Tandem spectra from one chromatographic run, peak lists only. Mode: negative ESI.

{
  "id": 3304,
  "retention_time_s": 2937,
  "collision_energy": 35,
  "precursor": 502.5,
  "productMz": [288.1,296.2,309.9,314.0,355.3,389.3,406.7,407.4,413.8,416.2,423.3,423.9,428.9,434.3,440.3,456.2,457.1,458.8,464.2,466.2,484.2,485.2,492.9],
  "RelativeIntensity": [12,9,9,14,16,8,16,20,13,35,10,4,5,53,14,100,4,14,24,5,99,35,25]
}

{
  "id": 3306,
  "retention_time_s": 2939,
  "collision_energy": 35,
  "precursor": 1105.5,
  "productMz": [1017.8,1086.2],
  "RelativeIntensity": [48,100]
}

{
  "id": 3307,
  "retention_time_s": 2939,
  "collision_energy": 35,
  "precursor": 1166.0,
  "productMz": [604.0,906.1,1006.1,1145.5,1150.3,1158.4],
  "RelativeIntensity": [6,21,100,8,11,10]
}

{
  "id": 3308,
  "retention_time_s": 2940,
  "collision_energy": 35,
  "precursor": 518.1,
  "productMz": [377.3,381.9,423.3,428.0,449.9,451.0,455.7,460.7,465.4,472.1,474.0,480.3,482.1,487.0,495.3,500.0,502.0,518.0],
  "RelativeIntensity": [24,6,7,41,21,14,20,9,21,7,29,23,100,19,81,58,12,13]
}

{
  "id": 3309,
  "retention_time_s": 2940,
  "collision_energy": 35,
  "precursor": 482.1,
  "productMz": [220.9,267.1,290.8,298.1,354.3,386.2,389.5,390.1,397.0,407.2,410.4,414.3,420.7,435.2,436.0,437.4,439.0,444.4,446.3,452.1,458.5,462.2,463.8,464.7,468.1],
  "RelativeIntensity": [25,54,54,26,10,59,32,29,28,29,32,26,7,22,100,40,59,18,83,22,37,12,72,66,27]
}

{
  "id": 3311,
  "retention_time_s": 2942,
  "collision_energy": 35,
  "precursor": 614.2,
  "productMz": [358.5,377.2,483.8,500.2,503.0,525.4,529.1,546.0,547.1,568.1,570.3,571.2,578.1,583.8,584.8,587.2,595.8,596.8,614.5],
  "RelativeIntensity": [15,21,8,8,24,11,23,21,26,42,14,40,43,82,46,20,8,100,94]
}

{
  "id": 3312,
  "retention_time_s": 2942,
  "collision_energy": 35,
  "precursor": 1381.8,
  "productMz": [1285.7,1347.2],
  "RelativeIntensity": [100,70]
}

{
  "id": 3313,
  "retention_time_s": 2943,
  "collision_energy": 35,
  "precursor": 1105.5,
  "productMz": [974.3,999.4,1061.9,1086.2],
  "RelativeIntensity": [31,8,35,100]
}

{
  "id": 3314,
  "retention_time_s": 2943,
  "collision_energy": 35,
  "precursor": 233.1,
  "productMz": [215.1],
  "RelativeIntensity": [100]
}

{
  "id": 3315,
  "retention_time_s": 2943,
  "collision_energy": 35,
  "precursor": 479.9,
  "productMz": [213.8,244.0,280.1,332.1,343.2,371.2,383.4,385.4,388.2,390.3,395.4,398.6,406.3,416.5,418.1,433.4,434.4,435.3,444.3,457.2,461.1,461.9,462.9,470.3,472.1],
  "RelativeIntensity": [11,7,13,8,6,5,14,9,18,17,15,16,5,14,9,85,61,67,36,24,45,100,21,15,39]
}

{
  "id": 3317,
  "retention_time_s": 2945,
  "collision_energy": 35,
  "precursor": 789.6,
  "productMz": [459.4,487.4,681.1,707.4,743.3,744.0,754.2,771.6,775.9,781.0,789.6],
  "RelativeIntensity": [5,7,18,6,23,7,7,29,33,100,10]
}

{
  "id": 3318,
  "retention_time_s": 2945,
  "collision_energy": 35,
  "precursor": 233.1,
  "productMz": [188.9,215.1,217.1],
  "RelativeIntensity": [5,100,4]
}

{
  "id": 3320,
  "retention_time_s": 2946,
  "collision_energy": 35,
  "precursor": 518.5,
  "productMz": [235.1,261.1,355.2,374.8,428.8,432.8,450.2,455.2,459.7,460.9,472.3,474.1,474.9,482.5,500.1,500.8,511.7],
  "RelativeIntensity": [9,16,21,11,12,18,9,18,11,57,41,39,10,76,100,22,7]
}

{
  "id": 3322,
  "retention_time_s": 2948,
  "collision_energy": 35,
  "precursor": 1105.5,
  "productMz": [761.0,844.3,996.6,1006.0,1052.7,1056.5,1085.8,1105.7],
  "RelativeIntensity": [19,30,28,100,100,84,80,25]
}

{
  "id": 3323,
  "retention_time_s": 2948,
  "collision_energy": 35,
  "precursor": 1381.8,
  "productMz": [1382.0],
  "RelativeIntensity": [100]
}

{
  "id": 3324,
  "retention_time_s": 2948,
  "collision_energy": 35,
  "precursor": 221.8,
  "productMz": [150.3,178.2,203.2,204.0],
  "RelativeIntensity": [4,5,76,100]
}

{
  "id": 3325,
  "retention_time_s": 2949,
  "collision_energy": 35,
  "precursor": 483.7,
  "productMz": [175.2,338.9,342.1,343.1,358.3,372.1,383.0,386.9,388.0,393.0,397.5,398.9,400.3,414.9,420.2,421.5,437.2,438.0,439.3,440.1,447.6,448.4,450.1,452.7,464.9,466.1,471.6,475.5],
  "RelativeIntensity": [12,21,37,19,14,26,47,14,30,17,84,45,24,33,21,15,39,90,60,46,100,20,13,22,62,95,45,40]
}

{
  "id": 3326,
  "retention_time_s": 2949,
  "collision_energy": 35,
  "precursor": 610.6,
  "productMz": [185.3,301.1,309.0,344.2,462.1,465.0,514.1,519.6,531.5,537.2,548.0,551.7,552.9,564.3,566.5,568.3,574.3,575.6,582.4,584.9,592.1,592.9,594.7,602.2,610.9],
  "RelativeIntensity": [16,14,24,17,22,10,16,10,10,12,19,23,5,100,15,68,20,8,32,6,34,70,33,14,14]
}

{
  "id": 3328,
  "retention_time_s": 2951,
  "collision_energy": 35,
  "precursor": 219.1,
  "productMz": [201.0],
  "RelativeIntensity": [100]
}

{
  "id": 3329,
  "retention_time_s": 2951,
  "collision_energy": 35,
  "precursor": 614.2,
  "productMz": [396.0,426.9,509.2,512.7,523.8,529.6,546.0,549.4,550.1,551.9,558.0,569.7,571.2,573.0,575.7,578.2,595.9,597.0,598.2,605.1],
  "RelativeIntensity": [14,15,25,38,65,70,60,23,33,62,31,8,65,20,10,44,33,100,37,22]
}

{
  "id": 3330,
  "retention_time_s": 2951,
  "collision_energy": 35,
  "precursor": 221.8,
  "productMz": [174.8,203.1,203.8,221.8],
  "RelativeIntensity": [4,58,100,8]
}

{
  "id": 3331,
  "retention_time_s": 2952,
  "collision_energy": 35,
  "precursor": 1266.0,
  "productMz": [1106.1,1244.3,1247.2],
  "RelativeIntensity": [76,100,46]
}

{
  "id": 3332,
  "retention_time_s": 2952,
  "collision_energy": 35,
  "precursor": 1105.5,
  "productMz": [968.6,1038.1,1083.3,1086.3,1103.8,1105.5],
  "RelativeIntensity": [95,40,100,43,65,11]
}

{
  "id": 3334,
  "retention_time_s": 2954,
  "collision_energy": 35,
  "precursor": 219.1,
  "productMz": [201.1],
  "RelativeIntensity": [100]
}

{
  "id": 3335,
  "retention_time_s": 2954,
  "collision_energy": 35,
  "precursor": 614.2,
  "productMz": [460.7,479.2,493.9,509.1,516.4,518.0,524.0,534.9,538.1,567.7,578.1,591.9,595.1,595.7],
  "RelativeIntensity": [81,52,12,74,14,100,48,36,65,77,33,11,21,23]
}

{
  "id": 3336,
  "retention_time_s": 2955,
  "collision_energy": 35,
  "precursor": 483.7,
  "productMz": [174.0,201.3,224.0,335.1,340.8,369.3,386.3,388.0,396.3,398.2,398.9,407.3,408.9,421.3,426.5,431.4,434.9,437.1,438.1,439.2,439.8,446.1,448.1,465.6,466.4,473.9,483.9],
  "RelativeIntensity": [16,6,5,9,5,4,21,6,6,10,20,13,28,33,45,12,4,44,33,47,7,10,41,100,5,55,16]
}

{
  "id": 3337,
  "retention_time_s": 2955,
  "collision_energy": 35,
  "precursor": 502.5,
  "productMz": [289.7,331.8,343.9,356.7,386.8,389.0,407.1,415.0,420.9,439.4,448.9,456.1,456.9,459.1,466.2,480.7,482.5,484.1,485.0,493.0,493.8],
  "RelativeIntensity": [17,5,11,8,15,28,45,26,16,24,100,70,66,13,58,21,10,100,23,38,19]
}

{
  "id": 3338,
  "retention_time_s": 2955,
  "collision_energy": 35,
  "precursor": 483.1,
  "productMz": [209.0,243.9,326.8,381.3,386.7,397.5,412.9,422.1,424.2,436.9,437.5,438.9,446.8,451.0,459.9,463.0,464.9,465.7,473.9],
  "RelativeIntensity": [15,27,8,6,30,30,11,34,32,100,62,33,7,18,67,23,63,9,47]
}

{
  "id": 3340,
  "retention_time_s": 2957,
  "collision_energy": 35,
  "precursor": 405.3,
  "productMz": [245.4,291.2,309.1,316.8,341.4,359.2,360.3,360.9,367.2,368.8,370.1,377.4,387.1,388.2,395.5],
  "RelativeIntensity": [4,10,10,6,15,100,17,5,10,10,19,4,35,8,16]
}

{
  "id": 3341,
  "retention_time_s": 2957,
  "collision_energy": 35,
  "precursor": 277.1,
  "productMz": [199.0,215.2,233.2,241.2,259.2],
  "RelativeIntensity": [22,12,8,13,100]
}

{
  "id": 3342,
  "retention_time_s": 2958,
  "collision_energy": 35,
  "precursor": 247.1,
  "productMz": [229.2,231.2],
  "RelativeIntensity": [100,5]
}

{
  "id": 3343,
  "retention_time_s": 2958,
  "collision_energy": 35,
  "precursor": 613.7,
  "productMz": [183.1,433.1,457.4,459.9,461.4,480.8,499.1,500.2,521.2,527.7,529.6,544.6,566.6,569.7,577.0,583.8,585.9,589.8,595.0,596.0,604.0,604.7,605.4],
  "RelativeIntensity": [9,6,11,10,11,16,17,8,13,9,8,20,9,33,38,11,7,17,100,18,25,6,31]
}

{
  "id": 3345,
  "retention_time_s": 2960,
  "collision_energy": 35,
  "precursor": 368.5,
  "productMz": [142.9,214.1,215.1,219.7,223.0,256.0,257.2,272.2,278.8,295.1,299.9,312.3,321.9,323.0,325.2,326.5,330.3,332.0,350.2,351.2,352.4,359.1],
  "RelativeIntensity": [14,24,14,22,35,18,17,73,14,45,6,7,72,36,15,9,16,63,37,100,7,23]
}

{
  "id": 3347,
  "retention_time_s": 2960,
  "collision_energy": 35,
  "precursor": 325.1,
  "productMz": [169.9,178.9,183.0,210.1,231.2,241.2,246.0,257.1,262.0,265.2,269.0,279.2,281.1,287.3,289.2,305.9,307.1,325.0],
  "RelativeIntensity": [13,7,12,20,5,6,4,8,8,5,14,100,83,4,12,9,89,11]
}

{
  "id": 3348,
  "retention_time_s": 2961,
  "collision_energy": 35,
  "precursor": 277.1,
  "productMz": [199.1,215.2,217.4,231.1,233.0,241.4,259.2],
  "RelativeIntensity": [10,16,5,6,8,8,100]
}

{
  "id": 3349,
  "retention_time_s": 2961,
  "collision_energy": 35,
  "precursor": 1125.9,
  "productMz": [1060.4,1068.3],
  "RelativeIntensity": [100,60]
}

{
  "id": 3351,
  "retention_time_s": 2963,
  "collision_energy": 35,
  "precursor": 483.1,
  "productMz": [209.4,313.2,325.0,339.4,352.5,369.2,387.0,399.2,407.5,414.9,422.5,425.1,426.0,435.5,436.2,437.3,438.6,440.2,446.1,447.6,451.0,454.4,458.9,460.9,464.8,466.1,471.3,479.3],
  "RelativeIntensity": [12,27,9,6,7,7,38,17,15,26,39,17,7,29,16,86,18,16,7,10,16,13,11,7,22,12,100,7]
}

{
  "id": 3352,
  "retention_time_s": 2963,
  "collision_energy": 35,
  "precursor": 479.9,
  "productMz": [238.3,260.7,298.3,332.1,390.9,405.5,407.0,407.9,413.2,415.4,419.4,421.4,425.1,433.2,434.1,435.7,436.4,437.0,442.5,444.2,461.8],
  "RelativeIntensity": [14,6,5,13,40,8,30,45,23,44,25,8,10,73,100,5,5,14,12,34,81]
}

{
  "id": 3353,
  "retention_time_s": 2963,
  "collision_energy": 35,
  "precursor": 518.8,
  "productMz": [217.0,251.9,313.1,368.6,427.5,444.3,447.2,450.8,457.0,472.5,473.5,475.6,480.1,482.3,484.0,501.2,518.9],
  "RelativeIntensity": [14,14,32,8,9,6,13,17,13,52,100,11,15,69,30,16,38]
}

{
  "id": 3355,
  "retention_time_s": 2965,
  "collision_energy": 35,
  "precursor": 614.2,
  "productMz": [358.2,427.1,461.1,485.4,497.9,529.0,530.0,541.3,546.5,555.9,561.9,567.1,568.0,569.9,590.7,596.1,599.8],
  "RelativeIntensity": [14,11,4,7,30,19,9,11,28,79,44,11,49,20,51,100,25]
}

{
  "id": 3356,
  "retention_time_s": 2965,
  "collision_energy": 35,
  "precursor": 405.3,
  "productMz": [260.8,269.0,309.1,325.4,326.9,337.2,341.3,359.3,387.2],
  "RelativeIntensity": [4,7,4,5,5,8,39,100,30]
}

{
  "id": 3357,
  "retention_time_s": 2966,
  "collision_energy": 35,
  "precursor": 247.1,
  "productMz": [229.2],
  "RelativeIntensity": [100]
}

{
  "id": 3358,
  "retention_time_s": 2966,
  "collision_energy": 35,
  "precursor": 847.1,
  "productMz": [759.7,788.7,792.3,802.8,811.8,812.5,824.8,828.8,846.8],
  "RelativeIntensity": [31,35,79,69,32,22,23,100,22]
}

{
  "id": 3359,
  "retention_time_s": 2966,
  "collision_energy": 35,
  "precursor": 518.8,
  "productMz": [335.2,375.3,387.2,410.3,415.0,423.1,427.1,439.4,454.9,457.5,463.4,472.4,473.5,474.6,475.8,477.6,482.2,483.2,495.9,496.7,500.9,501.8],
  "RelativeIntensity": [7,17,4,11,5,24,12,6,4,10,5,18,43,15,34,17,100,8,55,22,83,4]
}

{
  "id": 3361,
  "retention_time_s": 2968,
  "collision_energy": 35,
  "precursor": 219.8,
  "productMz": [175.2,201.1,202.0,219.8],
  "RelativeIntensity": [11,100,81,11]
}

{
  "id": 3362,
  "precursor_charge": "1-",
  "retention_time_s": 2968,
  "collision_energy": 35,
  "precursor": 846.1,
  "productMz": [411.6,466.4,733.8,759.0,763.8,781.9,800.2,827.8,828.9,846.5],
  "RelativeIntensity": [12,10,25,7,14,6,11,100,7,11]
}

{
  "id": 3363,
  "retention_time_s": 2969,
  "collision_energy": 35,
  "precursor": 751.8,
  "productMz": [488.0,616.0,629.5,643.9,649.7,665.1,698.2,702.0,705.2,707.9,713.3,721.7,724.8,729.7,733.2,733.9,751.9],
  "RelativeIntensity": [9,40,37,17,11,37,15,36,11,19,84,39,37,55,67,18,100]
}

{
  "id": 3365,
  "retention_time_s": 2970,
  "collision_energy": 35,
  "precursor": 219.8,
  "productMz": [174.9,201.1,201.9,203.1,204.7,219.8],
  "RelativeIntensity": [14,100,76,7,4,19]
}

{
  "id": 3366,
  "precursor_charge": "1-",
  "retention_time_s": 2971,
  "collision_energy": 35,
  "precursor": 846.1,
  "productMz": [477.3,576.7,604.9,693.4,717.6,749.6,786.3,788.2,799.3,824.4,827.9,837.5],
  "RelativeIntensity": [16,13,40,48,25,43,53,37,100,26,88,33]
}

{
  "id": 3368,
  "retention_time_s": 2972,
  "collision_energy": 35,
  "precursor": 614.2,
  "productMz": [223.0,269.1,440.3,472.4,490.9,517.2,517.9,524.2,530.0,539.6,545.9,551.4,567.2,567.9,570.2,576.3,583.0,595.8,596.7,598.7],
  "RelativeIntensity": [5,8,6,15,25,8,23,5,10,8,6,25,18,7,7,12,30,100,46,6]
}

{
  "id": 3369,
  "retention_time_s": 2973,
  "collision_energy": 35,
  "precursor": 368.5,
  "productMz": [176.3,197.9,220.0,226.1,236.8,253.9,254.8,271.9,276.3,279.1,283.2,294.9,299.2,300.9,309.1,314.1,321.4,322.1,322.8,323.9,325.1,330.2,332.2,336.1,350.3,351.2,352.9,359.4],
  "RelativeIntensity": [9,8,77,10,40,11,20,73,48,11,65,26,12,22,15,21,18,46,14,94,77,21,60,11,100,40,8,17]
}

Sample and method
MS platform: LTQ-FT (Thermo Fisher Scientific)
This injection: blank injection
Data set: LC-MS analysis of parsley
